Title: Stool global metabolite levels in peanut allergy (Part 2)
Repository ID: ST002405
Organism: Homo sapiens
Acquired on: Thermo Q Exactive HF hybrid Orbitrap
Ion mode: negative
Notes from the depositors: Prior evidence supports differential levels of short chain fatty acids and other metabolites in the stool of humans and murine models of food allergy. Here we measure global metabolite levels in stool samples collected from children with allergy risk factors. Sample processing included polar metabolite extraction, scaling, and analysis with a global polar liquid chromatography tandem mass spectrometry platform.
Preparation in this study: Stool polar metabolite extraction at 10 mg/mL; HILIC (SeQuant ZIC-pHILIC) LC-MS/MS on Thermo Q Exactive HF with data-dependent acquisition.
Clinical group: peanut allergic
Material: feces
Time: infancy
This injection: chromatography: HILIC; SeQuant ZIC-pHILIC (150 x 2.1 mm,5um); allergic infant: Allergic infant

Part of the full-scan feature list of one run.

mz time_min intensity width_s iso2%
137.0235 7.87 8.1e4 13 -
486.2572 7.90 1.8e5 10 -
71.0123 7.90 7.8e4 26 -
351.0749 7.93 2.6e5 14 -
350.1147 7.93 2.6e5 15 -
219.0183 7.93 1.9e5 19 -
145.0469 7.93 1.4e5 18 -
96.2303 7.93 8.5e4 35 -
107.8861 7.93 8.3e4 14 -
77.9445 7.93 7.9e4 26 -
86.3685 7.93 7.5e4 15 -
75.8101 7.93 5.8e4 19 -
163.0923 7.96 3.1e5 22 -
163.1054 7.96 2.0e5 15 -
77.9473 7.96 1.1e5 14 -
99.0437 7.96 1.1e5 14 -
77.8607 7.96 7.3e4 23 -
121.7901 7.96 7.2e4 26 -
70.7001 7.96 6.8e4 14 -
82.9928 7.96 6.1e4 21 -
82.9587 7.96 6.1e4 16 -
79.3530 7.96 6.0e4 14 -
75.9109 7.96 5.3e4 15 -
75.8813 7.96 5.2e4 27 -
171.0514 7.99 3.0e5 17 -
351.1410 7.99 2.3e5 13 -
535.1617 7.99 1.0e5 21 -
147.0289 7.99 9.8e4 26 -
355.1247 7.99 8.3e4 25 -
75.8688 7.99 6.6e4 19 -
163.0342 8.02 3.1e5 12 -
163.0877 8.02 3.1e5 16 -
163.0287 8.02 3.0e5 22 -
264.0871 8.02 2.2e5 7 -
77.8266 8.02 9.6e4 22 -
75.9564 8.02 7.6e4 10 -
75.9755 8.02 7.0e4 19 -
72.7411 8.02 5.8e4 12 -
163.3472 8.04 1.8e5 24 -
77.8947 8.04 9.7e4 24 -
70.6971 8.04 9.7e4 19 -
107.8827 8.04 9.5e4 32 -
77.8833 8.04 9.3e4 27 -
86.3618 8.04 8.7e4 8 -
77.8380 8.04 8.6e4 23 -
77.9413 8.04 8.5e4 8 -
86.3657 8.04 7.9e4 29 -
121.7869 8.04 7.0e4 15 -
75.9665 8.04 6.6e4 14 -
75.9040 8.04 6.4e4 17 -
82.9357 8.04 5.7e4 15 -
157.1229 8.07 2.6e5 15 -
77.9425 8.07 2.0e5 8 -
247.1086 8.07 1.9e5 13 -
96.2244 8.07 1.8e5 8 -
121.7844 8.07 1.7e5 8 -
107.8797 8.07 1.3e5 10 -
86.3629 8.07 8.7e4 8 -
456.1724 8.07 7.9e4 17 -
131.5392 8.10 1.8e5 11 -
116.0707 8.10 1.8e5 20 -
96.2277 8.10 7.7e4 31 -
73.9994 8.10 7.4e4 14 -
178.0712 8.13 2.4e5 14 -
99.0441 8.13 2.0e5 7 -
96.2253 8.13 6.9e4 13 -
95.9789 8.13 6.0e4 21 -
131.0706 8.15 3.0e5 12 -
337.1307 8.15 2.9e5 10 -
135.0656 8.15 2.6e5 31 -
329.1448 8.15 6.2e4 12 -
173.0562 8.19 2.3e5 13 -
129.0547 8.19 1.0e5 7 -
290.0928 8.21 2.9e5 12 -
101.0289 8.21 2.0e5 16 -
423.1984 8.21 4.8e4 10 -
353.1087 8.24 3.1e5 13 -
255.2328 8.24 1.0e5 145 -
90.0266 8.24 8.8e4 31 -
176.0013 8.24 8.3e4 10 -
80.0107 8.24 7.9e4 37 -
126.9865 8.24 7.5e4 5 -
119.0102 8.27 3.0e5 10 -
119.0572 8.27 2.7e5 17 -
159.0401 8.27 2.4e5 13 -
289.0595 8.27 1.9e5 10 -
188.9925 8.27 1.8e5 12 -
247.0627 8.27 1.6e5 10 -
114.5470 8.27 1.4e5 16 -
117.0549 8.27 1.3e5 40 -
243.0595 8.27 1.2e5 14 -
127.0392 8.27 7.7e4 10 -
345.1281 8.27 7.5e4 11 -
89.0079 8.27 7.3e4 14 -
115.0869 8.27 6.6e4 6 -
230.1032 8.30 3.0e5 21 -
128.0347 8.30 2.9e5 12 -
144.0297 8.30 2.8e5 6 -
349.0905 8.30 1.4e5 14 -
361.0947 8.30 1.3e5 10 -
